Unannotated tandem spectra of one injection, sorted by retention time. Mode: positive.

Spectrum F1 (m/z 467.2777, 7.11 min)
81.0712/6.8%
86.0982/4.7%
95.0857/6.3%
97.0665/3.3%
98.9845/41.4%
121.0986/3.7%
124.9996/4.5%
133.1017/3.5%
135.1166/4.2%
137.0605/3.4%
148.1224/3.0%
149.0958/3.6%
149.1344/3.0%
155.0101/100.0%
156.0150/3.1%
170.9700/3.2%
173.0200/47.1%
173.1331/3.6%
184.0685/4.1%
191.0785/3.5%
221.2291/3.8%
229.0461/69.2%
230.0543/5.0%
245.0423/6.0%
247.0559/16.0%
295.2609/4.9%
340.1196/8.2%
369.1854/3.0%
393.2357/9.7%
396.1877/12.4%
397.1837/6.7%
464.2492/4.7%
464.3121/4.7%
465.2696/9.3%
465.3222/7.7%
467.2758/90.5%

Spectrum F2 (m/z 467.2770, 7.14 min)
81.0727/6.3%
84.0812/5.8%
95.0887/8.9%
98.9848/45.0%
109.0987/9.8%
110.1052/6.6%
121.0666/6.5%
123.1177/9.0%
139.1475/5.1%
149.0951/6.8%
155.0093/100.0%
155.0553/5.1%
171.0038/5.2%
173.0232/35.8%
173.1336/5.1%
175.1572/6.0%
191.1104/7.8%
203.1724/5.9%
221.2311/9.1%
229.0110/5.2%
229.0482/81.2%
239.1790/6.3%
246.1194/6.2%
247.0595/40.1%
292.2928/5.9%
315.2717/6.0%
340.1211/11.6%
354.2177/5.4%
393.2508/5.3%
396.1815/9.9%
427.2868/5.4%
464.3084/9.2%
464.3524/5.9%
465.2459/6.9%
465.2985/21.7%
467.2757/63.4%

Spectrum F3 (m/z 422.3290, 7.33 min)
85.0308/5.9%
109.1025/5.9%
119.0824/7.8%
125.1336/6.2%
129.0690/6.0%
131.0850/6.3%
133.0997/7.2%
140.0332/5.1%
145.1022/6.5%
149.1341/13.5%
159.1180/8.1%
173.1349/8.7%
185.1338/5.1%
189.1642/8.1%
199.1429/5.5%
201.1634/8.6%
213.1631/8.9%
215.1811/7.5%
221.2235/7.6%
229.1596/5.9%
245.1526/9.2%
309.2123/5.5%
309.2574/43.7%
310.2621/11.6%
313.2780/5.5%
319.2405/6.5%
337.2529/10.8%
355.2657/23.1%
369.2794/13.9%
371.2888/8.2%
373.2759/26.5%
387.2913/7.9%
405.3000/100.0%
406.3036/18.6%
420.2739/16.2%
422.3286/12.5%

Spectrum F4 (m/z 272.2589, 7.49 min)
85.1015/13.6%
90.0534/5.3%
97.1000/5.6%
109.1002/12.9%
127.1143/6.1%
130.0771/6.1%
139.1106/6.3%
154.0768/6.6%
167.1510/3.2%
175.1173/6.1%
175.1473/8.3%
176.1450/2.9%
177.1416/5.8%
195.0465/9.9%
209.0950/7.8%
212.1448/5.3%
212.1744/3.2%
226.1521/12.4%
228.1097/7.5%
228.9613/7.0%
240.1265/7.5%
242.9904/6.6%
244.2581/6.8%
247.7266/4.1%
250.1491/5.6%
252.1989/3.2%
253.1513/2.9%
254.1475/5.1%
254.1910/6.1%
255.1805/4.6%
255.2094/6.6%
255.2458/4.4%
256.2108/8.0%
256.2386/8.7%
270.7208/6.8%
272.2607/100.0%

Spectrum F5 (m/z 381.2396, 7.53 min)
97.1012/4.5%
112.9995/27.3%
169.0253/100.0%
170.0278/3.8%
269.2459/10.4%
381.2419/17.3%

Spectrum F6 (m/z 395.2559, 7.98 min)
97.1028/5.2%
112.9997/20.4%
125.1334/3.3%
169.0253/100.0%
170.0306/3.2%
207.2079/3.6%
283.2662/7.4%
393.3416/6.4%
395.2560/24.7%

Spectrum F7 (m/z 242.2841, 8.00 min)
85.1015/4.1%
118.9985/5.3%
133.1006/4.7%
151.0718/2.1%
151.1469/3.3%
187.1171/4.5%
196.1201/6.6%
202.1844/3.1%
219.1044/5.3%
220.0713/4.3%
223.1296/4.7%
232.1569/10.9%
242.2827/100.0%

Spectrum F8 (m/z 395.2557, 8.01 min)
83.0880/3.8%
111.1169/5.7%
113.0009/29.2%
169.0262/100.0%
170.0298/3.5%
207.2128/5.2%
263.1282/3.5%
283.2607/7.4%
393.3630/3.1%
395.2569/18.2%

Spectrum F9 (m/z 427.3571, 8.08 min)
85.0282/24.2%
95.0851/6.1%
109.1013/4.6%
119.0848/8.4%
121.1019/9.2%
133.1002/6.2%
135.1190/8.7%
147.1166/5.9%
149.1317/9.1%
159.1141/11.4%
161.1327/26.6%
173.1359/5.5%
175.1481/12.9%
177.1303/5.2%
177.1633/27.4%
178.1687/5.1%
185.1331/6.6%
187.1486/5.1%
189.1654/11.1%
191.1799/11.5%
193.1584/10.8%
201.1673/14.1%
203.1790/8.0%
204.1843/5.8%
207.1732/6.9%
219.1727/10.2%
231.1752/4.7%
233.1905/8.3%
271.2062/15.2%
301.2545/5.5%
391.3373/5.0%
409.3466/45.8%
410.3530/8.9%
411.3634/4.8%
425.3426/9.1%
427.3599/100.0%

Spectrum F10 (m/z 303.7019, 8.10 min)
79.0560/5.7%
95.0877/6.4%
105.0727/4.9%
119.0856/13.2%
121.0987/4.2%
131.0843/4.8%
133.1064/5.5%
135.1194/8.5%
143.0384/9.0%
147.1153/6.7%
149.1329/4.4%
161.0472/7.0%
163.1507/6.4%
171.1178/5.5%
173.1298/6.9%
179.0601/4.6%
184.0585/4.7%
189.1616/10.0%
200.1162/4.8%
201.1664/7.3%
211.1467/5.1%
251.1682/12.0%
253.1676/5.1%
260.1720/31.9%
263.1806/10.5%
272.1784/9.5%
281.1911/12.2%
289.6918/14.9%
290.1898/6.8%
292.1928/100.0%
292.2417/7.7%
292.3062/4.4%
292.6944/50.0%
293.1924/14.4%
301.2009/12.2%
303.7057/9.2%

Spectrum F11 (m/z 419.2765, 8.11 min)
120.0142/1.0%
127.0378/1.1%
133.0571/0.9%
142.0583/0.9%
152.0801/1.1%
155.0098/1.3%
165.0523/1.3%
175.1453/1.2%
184.0673/1.0%
190.9707/1.1%
193.0487/0.9%
209.0948/0.9%
214.1212/1.3%
233.1531/0.9%
235.9677/1.9%
248.2143/1.0%
255.2038/2.4%
273.2298/0.9%
279.1982/1.0%
293.1347/2.1%
309.1806/1.7%
339.2076/1.0%
361.1901/1.2%
372.2706/1.5%
385.3526/1.9%
385.8150/1.0%
386.7787/1.0%
399.3118/1.4%
401.3214/1.2%
403.3204/1.6%
405.2709/1.0%
417.1906/2.3%
417.2405/25.3%
417.3353/7.6%
417.3835/1.0%
419.2770/100.0%

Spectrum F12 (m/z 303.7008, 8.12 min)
97.9920/6.5%
135.1161/3.8%
143.0378/6.6%
144.0843/3.1%
147.1178/4.4%
161.0496/3.7%
233.1587/7.0%
242.1630/10.1%
251.1624/8.8%
260.1686/16.8%
272.1812/5.2%
281.1828/8.9%
283.1900/3.1%
289.6915/7.7%
292.1939/100.0%
292.6944/40.8%
293.1995/7.2%
301.1953/6.7%
301.6980/3.1%
303.7021/3.9%

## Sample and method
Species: Mus musculus
Acquired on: Bruker impact HD (Q-TOF)
Sample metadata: time: embryonic day 17.5; material: cecum
Study: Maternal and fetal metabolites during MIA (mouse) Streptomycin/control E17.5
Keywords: microbiome, fetomaternal, pregnancy, antibiotics
